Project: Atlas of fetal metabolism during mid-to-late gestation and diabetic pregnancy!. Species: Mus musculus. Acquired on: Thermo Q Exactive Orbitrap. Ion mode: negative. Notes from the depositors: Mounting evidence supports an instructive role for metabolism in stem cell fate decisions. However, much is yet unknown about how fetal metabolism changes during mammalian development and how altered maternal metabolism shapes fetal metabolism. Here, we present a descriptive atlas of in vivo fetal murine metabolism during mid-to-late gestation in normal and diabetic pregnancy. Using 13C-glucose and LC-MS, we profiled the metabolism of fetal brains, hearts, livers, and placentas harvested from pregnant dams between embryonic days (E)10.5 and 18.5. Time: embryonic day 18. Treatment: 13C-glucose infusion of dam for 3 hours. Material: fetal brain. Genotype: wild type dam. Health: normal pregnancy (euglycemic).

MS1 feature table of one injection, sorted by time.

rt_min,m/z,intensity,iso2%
3.98,189.130,1.2e4,-
4.03,92.044,1.6e5,-
4.03,178.016,1.5e5,-
4.03,90.016,1.2e5,-
4.03,224.021,5.6e4,-
4.03,235.081,3.8e4,-
4.03,411.107,3.6e4,-
4.03,258.078,3.0e4,-
4.03,338.035,2.7e4,-
4.03,353.113,2.5e4,-
4.03,222.014,2.4e4,-
4.03,164.125,2.2e4,-
4.03,240.142,2.2e4,-
4.03,164.092,2.1e4,-
4.03,289.139,2.1e4,-
4.03,287.069,2.0e4,-
4.03,125.023,1.4e4,-
4.09,425.118,1.5e5,-
4.09,193.060,1.3e5,-
4.09,188.050,1.0e5,-
4.09,221.011,8.5e4,-
4.09,91.052,5.9e4,-
4.09,115.019,4.0e4,-
4.09,201.056,3.7e4,-
4.09,270.974,3.6e4,-
4.09,301.139,3.3e4,-
4.09,93.037,3.3e4,-
4.09,168.057,2.1e4,-
4.09,166.109,1.5e4,-
4.09,185.026,1.4e4,-
4.14,408.139,1.7e5,-
4.14,296.098,1.2e5,-
4.14,90.036,1.1e5,-
4.14,328.043,9.8e4,-
4.14,412.102,9.8e4,-
4.14,288.984,8.0e4,-
4.14,265.043,6.8e4,-
4.14,320.090,6.5e4,-
4.14,427.133,3.8e4,-
4.14,410.155,3.6e4,-
4.14,219.040,3.3e4,-
4.14,440.096,2.4e4,-
4.14,166.064,2.3e4,-
4.14,122.023,1.9e4,-
4.20,89.017,1.7e5,-
4.20,89.027,1.6e5,-
4.20,404.129,1.1e5,-
4.20,92.037,7.0e4,-
4.20,462.170,7.0e4,-
4.20,454.147,5.2e4,-
4.20,103.918,4.7e4,-
4.20,93.034,4.4e4,-
4.20,233.082,3.8e4,-
4.20,305.035,3.1e4,-
4.20,91.017,3.1e4,-
4.20,80.010,2.4e4,-
4.20,192.996,2.4e4,-
4.20,291.995,2.3e4,-
4.20,133.030,1.9e4,-
4.20,201.086,1.8e4,-
4.20,164.034,1.8e4,-
4.20,85.003,1.4e4,-
4.25,92.036,1.9e5,-
4.25,217.034,1.2e5,-
4.25,435.087,7.9e4,-
4.25,174.039,7.2e4,-
4.25,267.058,3.7e4,-
4.25,239.038,3.0e4,-
4.25,188.059,2.8e4,-
4.25,90.021,2.8e4,-
4.25,333.092,1.9e4,-
4.25,330.129,1.8e4,-
4.30,94.048,1.4e5,-
4.30,223.038,1.2e5,-
4.30,433.071,1.1e5,-
4.30,92.009,1.0e5,-
4.30,413.165,7.8e4,-
4.30,92.038,6.7e4,-
4.30,192.065,5.5e4,-
4.30,90.003,4.7e4,-
4.30,346.117,4.4e4,-
4.30,93.045,4.4e4,-
4.30,92.020,3.9e4,-
4.30,99.007,3.8e4,-
4.30,91.006,3.3e4,-
4.30,149.054,3.2e4,-
4.30,110.034,3.2e4,-
4.30,194.904,2.5e4,-
4.30,415.181,2.3e4,-
4.30,151.038,2.3e4,-
4.30,287.988,1.7e4,-
4.35,92.043,1.9e5,-
4.35,226.082,1.2e5,-
4.35,279.037,8.3e4,-
4.35,157.011,7.9e4,-
4.35,90.029,6.4e4,-
4.35,92.027,6.1e4,-
4.35,130.040,5.1e4,-
4.35,481.191,4.1e4,-
4.35,278.069,3.6e4,-
